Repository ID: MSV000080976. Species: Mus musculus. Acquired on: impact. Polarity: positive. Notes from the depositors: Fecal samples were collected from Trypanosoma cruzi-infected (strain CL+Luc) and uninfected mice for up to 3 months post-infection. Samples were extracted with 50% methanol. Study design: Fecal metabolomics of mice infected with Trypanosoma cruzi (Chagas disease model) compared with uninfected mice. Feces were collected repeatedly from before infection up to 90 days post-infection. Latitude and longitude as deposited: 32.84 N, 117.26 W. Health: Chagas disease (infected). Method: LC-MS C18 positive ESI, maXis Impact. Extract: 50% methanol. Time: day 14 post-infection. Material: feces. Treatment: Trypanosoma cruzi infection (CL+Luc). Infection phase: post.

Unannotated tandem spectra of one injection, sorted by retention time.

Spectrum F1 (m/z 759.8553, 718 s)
• 117.0964 → 3.9
• 402.2642 → 3.2
• 431.2800 → 3.5
• 438.2884 → 4.3
• 447.2925 → 2.9
• 460.3035 → 4.1
• 467.3089 → 3.7
• 489.3251 → 3.5
• 496.3331 → 3.3
• 505.3384 → 2.8
• 518.3452 → 3.4
• 525.3534 → 3.1
• 547.3676 → 2.8
• 759.8552 → 100.0

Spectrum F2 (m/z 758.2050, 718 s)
• 117.0958 → 82.6
• 175.1385 → 65.8
• 380.2477 → 62.7
• 402.2592 → 59.9
• 409.2690 → 75.9
• 431.2820 → 85.1
• 438.2918 → 72.6
• 447.2940 → 71.2
• 460.3042 → 73.0
• 467.3122 → 100.0
• 489.3228 → 95.3
• 518.3471 → 81.6
• 679.4578 → 69.5
• 737.5012 → 65.0

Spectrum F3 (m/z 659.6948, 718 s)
• 216.9272 → 4.4
• 226.9566 → 5.6
• 395.2519 → 4.4
• 424.2767 → 5.0
• 453.2959 → 3.9
• 468.2976 → 3.3
• 482.3088 → 6.1
• 533.8502 → 3.3
• 562.3767 → 3.6
• 644.9236 → 3.7
• 656.1882 → 7.4
• 656.4406 → 10.9
• 656.6958 → 6.9
• 659.6951 → 100.0

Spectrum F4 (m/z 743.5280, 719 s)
• 380.2481 → 55.0
• 389.2537 → 53.3
• 409.2698 → 65.3
• 438.2913 → 100.0
• 447.2950 → 64.8
• 467.3102 → 82.8
• 496.3315 → 83.8
• 505.3357 → 52.2
• 525.3531 → 52.1
• 554.3735 → 56.2
• 563.3771 → 49.1
• 621.4183 → 58.6
• 679.4585 → 67.1
• 737.5032 → 65.4

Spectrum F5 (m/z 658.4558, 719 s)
• 216.9238 → 27.1
• 226.9544 → 48.2
• 366.2370 → 23.7
• 395.2542 → 24.8
• 417.2703 → 24.2
• 438.2763 → 22.6
• 467.3136 → 22.3
• 475.3032 → 28.0
• 533.3481 → 21.8
• 540.3605 → 24.6
• 655.9411 → 77.1
• 656.1967 → 100.0
• 656.4410 → 95.0
• 656.6917 → 47.4

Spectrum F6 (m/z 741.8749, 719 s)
• 117.0970 → 60.8
• 380.2494 → 57.2
• 389.2531 → 58.1
• 409.2698 → 88.6
• 438.2915 → 100.0
• 447.2956 → 58.4
• 467.3124 → 81.8
• 496.3325 → 87.4
• 505.3358 → 49.8
• 525.3514 → 64.4
• 554.3765 → 51.9
• 621.4199 → 52.7
• 679.4603 → 60.4
• 737.5030 → 80.4

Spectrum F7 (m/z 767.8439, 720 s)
• 226.9550 → 9.3
• 744.8464 → 85.7
• 745.1811 → 100.0
• 745.5148 → 63.9
• 745.8503 → 39.9
• 746.1801 → 15.1
• 746.5217 → 4.6
• 763.8509 → 2.8
• 764.1846 → 14.9
• 764.5190 → 16.1
• 764.8622 → 10.0
• 765.1965 → 4.4
• 765.5134 → 4.3
• 765.8635 → 2.7

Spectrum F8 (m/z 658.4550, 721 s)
• 175.1364 → 62.5
• 226.9557 → 62.3
• 417.2624 → 44.8
• 424.2704 → 50.8
• 446.2905 → 54.9
• 460.2998 → 57.3
• 468.3002 → 50.2
• 533.3561 → 44.5
• 540.3506 → 50.5
• 562.3772 → 52.9
• 613.9131 → 46.1
• 655.9391 → 87.3
• 656.1844 → 47.7
• 656.4374 → 100.0

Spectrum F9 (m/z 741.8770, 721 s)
• 380.2489 → 48.3
• 389.2539 → 51.0
• 409.2699 → 100.0
• 438.2914 → 87.9
• 438.7918 → 48.1
• 447.2963 → 66.2
• 467.3104 → 99.3
• 496.3325 → 90.3
• 505.3369 → 46.6
• 525.3531 → 72.9
• 554.3731 → 59.0
• 621.4194 → 46.9
• 679.4598 → 59.7
• 737.5002 → 73.0

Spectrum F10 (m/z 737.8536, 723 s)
• 117.0971 → 90.0
• 175.1381 → 75.0
• 389.2522 → 67.1
• 409.2689 → 90.2
• 438.2902 → 96.7
• 447.2949 → 93.8
• 467.3116 → 100.0
• 496.3340 → 70.6
• 505.3369 → 80.8
• 525.3555 → 67.5
• 554.3700 → 67.0
• 563.3786 → 81.9
• 621.4150 → 65.0
• 679.4606 → 74.9

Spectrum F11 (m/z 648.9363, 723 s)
• 117.0944 → 5.3
• 158.9702 → 7.6
• 226.9557 → 6.7
• 417.2710 → 5.7
• 424.2726 → 7.4
• 453.2986 → 8.0
• 468.3020 → 5.3
• 645.4382 → 9.7
• 645.6808 → 5.2
• 645.9402 → 6.0
• 646.4246 → 6.4
• 646.9234 → 11.3
• 647.4347 → 31.3
• 648.9395 → 100.0

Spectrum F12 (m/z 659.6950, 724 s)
• 99.0876 → 2.3
• 117.0978 → 2.0
• 226.9553 → 2.2
• 446.2839 → 2.0
• 453.2993 → 2.4
• 467.3101 → 2.4
• 489.3253 → 2.0
• 496.3353 → 2.1
• 504.3320 → 2.2
• 511.3289 → 2.2
• 540.3490 → 2.6
• 584.3837 → 2.3
• 612.4224 → 2.2
• 659.6949 → 100.0
